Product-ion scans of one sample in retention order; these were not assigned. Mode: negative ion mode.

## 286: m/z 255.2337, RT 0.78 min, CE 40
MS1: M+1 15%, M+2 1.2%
255.142=5
255.171=11
255.234=999
255.313=11

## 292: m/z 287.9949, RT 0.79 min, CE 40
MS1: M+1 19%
59.014=999
76.039=127
148.493=140
181.246=128
214.698=141

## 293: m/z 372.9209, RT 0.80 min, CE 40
52.957=151
59.014=999
88.055=158
93.033=143
138.121=159
236.970=198
253.056=155
320.233=179

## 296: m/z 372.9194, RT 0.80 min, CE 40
59.014=999
115.050=172
155.203=177
236.972=196

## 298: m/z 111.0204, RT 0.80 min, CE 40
67.019=941
111.021=999

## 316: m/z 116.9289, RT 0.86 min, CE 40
99.926=321
100.926=15
116.929=999

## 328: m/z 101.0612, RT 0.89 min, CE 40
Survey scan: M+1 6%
73.073=25
101.061=999

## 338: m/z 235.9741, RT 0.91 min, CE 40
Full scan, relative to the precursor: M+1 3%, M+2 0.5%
59.014=999
191.985=72
208.951=27
235.974=52

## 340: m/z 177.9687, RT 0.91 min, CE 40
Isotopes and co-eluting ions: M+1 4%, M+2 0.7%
59.014=999
90.924=38
91.932=28
151.954=27
177.969=24

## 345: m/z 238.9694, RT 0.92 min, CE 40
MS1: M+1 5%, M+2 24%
59.014=999
61.018=34
99.927=23
116.929=354
117.929=27
142.925=101
152.932=44
176.895=52
194.907=254
211.946=53
220.904=36
238.971=48

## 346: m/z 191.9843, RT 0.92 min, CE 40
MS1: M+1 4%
59.014=999
90.924=26
107.927=88
131.892=20
191.985=20

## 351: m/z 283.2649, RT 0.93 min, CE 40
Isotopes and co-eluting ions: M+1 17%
70.815=11
283.265=999

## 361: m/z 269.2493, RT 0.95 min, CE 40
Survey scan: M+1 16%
52.053=77
269.250=999

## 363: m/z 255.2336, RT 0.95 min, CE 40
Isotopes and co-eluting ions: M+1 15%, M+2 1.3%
63.808=10
255.234=999

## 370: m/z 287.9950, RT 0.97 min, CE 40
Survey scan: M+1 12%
59.014=999
98.962=121
129.126=106
179.160=108
185.140=104

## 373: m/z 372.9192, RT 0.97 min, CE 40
59.014=999
101.131=157
198.860=160
302.280=255
302.313=224
330.911=184

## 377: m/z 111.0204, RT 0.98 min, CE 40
55.519=258
111.020=999

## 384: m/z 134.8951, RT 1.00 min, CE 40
88.950=24
93.034=25
99.926=34
127.062=27
134.895=999

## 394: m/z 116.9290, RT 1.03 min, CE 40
99.926=346
100.926=19
116.929=999

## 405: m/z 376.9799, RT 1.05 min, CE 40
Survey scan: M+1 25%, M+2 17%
59.014=779
131.056=606
202.959=529
237.863=587
272.971=999
302.271=834
302.306=958

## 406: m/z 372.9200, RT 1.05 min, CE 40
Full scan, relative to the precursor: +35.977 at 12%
53.383=182
59.014=999
72.693=163
79.999=177
81.695=164
109.750=173

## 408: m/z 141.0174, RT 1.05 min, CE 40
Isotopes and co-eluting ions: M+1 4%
59.014=999
60.989=103

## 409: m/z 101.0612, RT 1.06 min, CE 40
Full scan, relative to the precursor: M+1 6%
57.035=38
101.061=999

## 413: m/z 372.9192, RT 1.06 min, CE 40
59.014=999
72.002=156
236.972=227

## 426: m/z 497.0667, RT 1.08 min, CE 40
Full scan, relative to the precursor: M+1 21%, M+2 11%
128.036=681
143.046=803
179.047=329
208.038=349
243.953=303
272.090=746
302.288=486
304.062=999

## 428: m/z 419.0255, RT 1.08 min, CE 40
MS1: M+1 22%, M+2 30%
51.029=463
112.860=449
302.288=999
319.025=535

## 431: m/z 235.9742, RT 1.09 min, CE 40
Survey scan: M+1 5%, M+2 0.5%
59.014=999
191.985=78
208.951=29
235.974=47

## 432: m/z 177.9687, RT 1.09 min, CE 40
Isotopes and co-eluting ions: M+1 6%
59.014=999
90.924=40
91.932=28
151.953=34

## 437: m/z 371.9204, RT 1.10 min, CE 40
52.934=170
59.014=999
101.129=178
193.964=342
235.975=265
240.788=174
302.285=358
307.717=213

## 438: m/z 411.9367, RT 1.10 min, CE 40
59.014=999
59.777=422
60.541=442
67.924=456
90.214=466
155.228=443
235.973=627
301.491=463

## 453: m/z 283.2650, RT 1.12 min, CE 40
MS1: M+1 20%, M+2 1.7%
78.959=10
283.265=999

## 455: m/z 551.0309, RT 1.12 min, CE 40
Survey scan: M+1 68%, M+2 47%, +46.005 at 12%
100.942=999
159.895=710
205.001=819
266.823=741
302.280=758
342.061=829
343.023=893

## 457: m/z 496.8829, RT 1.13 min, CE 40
83.466=819
131.843=780
147.246=762
304.061=999
461.198=721

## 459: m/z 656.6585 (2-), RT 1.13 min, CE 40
100.642=841
104.222=868
189.932=882
255.196=884
656.654=999
761.217=965

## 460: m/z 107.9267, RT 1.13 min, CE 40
72.070=165
90.924=999
107.927=302

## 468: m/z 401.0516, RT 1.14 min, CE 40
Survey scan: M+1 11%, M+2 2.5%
78.959=120
96.960=999
266.937=37
310.924=32

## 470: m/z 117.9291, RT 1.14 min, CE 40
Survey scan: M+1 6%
80.985=22
100.926=274
117.929=999

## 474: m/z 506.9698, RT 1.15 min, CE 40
78.959=999
92.973=303
96.970=857
153.134=261
174.041=419
449.371=301

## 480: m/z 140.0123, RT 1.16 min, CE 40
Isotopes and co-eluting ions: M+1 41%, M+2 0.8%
59.014=34
78.959=999
140.012=27

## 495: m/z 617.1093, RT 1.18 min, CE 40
78.959=999
96.970=680
124.007=315
128.036=197
216.929=152
250.875=127
272.090=141
302.286=280
336.886=162
338.049=179
345.028=166
542.202=174

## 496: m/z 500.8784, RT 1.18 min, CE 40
66.085=156
78.959=999
96.970=740
124.008=283
145.913=152
159.160=165
162.177=187
174.041=263
196.023=204
273.039=182
323.065=189
403.013=478
405.031=178

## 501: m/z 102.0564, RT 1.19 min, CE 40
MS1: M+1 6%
84.046=28
102.056=999

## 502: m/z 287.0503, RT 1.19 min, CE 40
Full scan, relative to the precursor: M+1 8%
71.014=25
78.959=267
79.958=125
88.041=133
96.970=24
115.004=45
124.008=999
132.031=464
168.028=24
287.051=22

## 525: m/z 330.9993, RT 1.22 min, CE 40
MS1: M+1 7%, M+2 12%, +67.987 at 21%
59.014=21
78.959=54
79.958=102
96.970=21
100.041=23
102.056=44
124.008=999
128.036=25
146.046=92
168.028=73

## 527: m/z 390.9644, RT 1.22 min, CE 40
78.959=52
79.958=71
92.928=22
96.970=25
100.041=26
124.008=999
154.013=41
168.029=95
181.966=39
184.002=36
227.945=48
227.984=29
243.967=94
271.005=135
302.287=38

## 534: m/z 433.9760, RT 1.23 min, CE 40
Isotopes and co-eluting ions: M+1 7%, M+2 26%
78.959=59
79.958=65
92.928=20
124.008=999
271.005=208

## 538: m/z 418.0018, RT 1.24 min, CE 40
59.905=23
78.959=72
79.958=68
80.965=30
89.025=27
124.008=999
128.035=31
146.046=40
168.028=39
261.070=27
271.006=189
302.311=52

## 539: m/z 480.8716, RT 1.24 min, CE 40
78.959=81
79.957=61
94.925=59
96.970=35
101.131=36
124.008=999
126.003=50
145.062=86
168.027=38
181.967=130
183.963=38
229.075=37
242.917=37
245.192=36
271.005=59
369.268=39
469.048=37

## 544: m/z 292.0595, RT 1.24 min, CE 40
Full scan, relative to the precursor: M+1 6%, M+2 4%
79.958=98
124.008=999
145.062=74
292.059=41

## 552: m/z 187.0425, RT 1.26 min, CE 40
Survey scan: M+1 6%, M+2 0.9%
71.014=39
89.025=37
115.021=857
187.042=999

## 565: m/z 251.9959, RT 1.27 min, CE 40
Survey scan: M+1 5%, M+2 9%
71.014=21
78.959=32
79.958=104
89.025=73
124.008=999
140.012=30
154.013=87
168.028=21

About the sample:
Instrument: Thermo Q Exactive HF hybrid Orbitrap
This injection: run type: pooled QC; chromatography: Reversed phase; Thermo Hypersil GOLD aQ (100 x 2.1mm,1.9um); material: Brain cortex
Project: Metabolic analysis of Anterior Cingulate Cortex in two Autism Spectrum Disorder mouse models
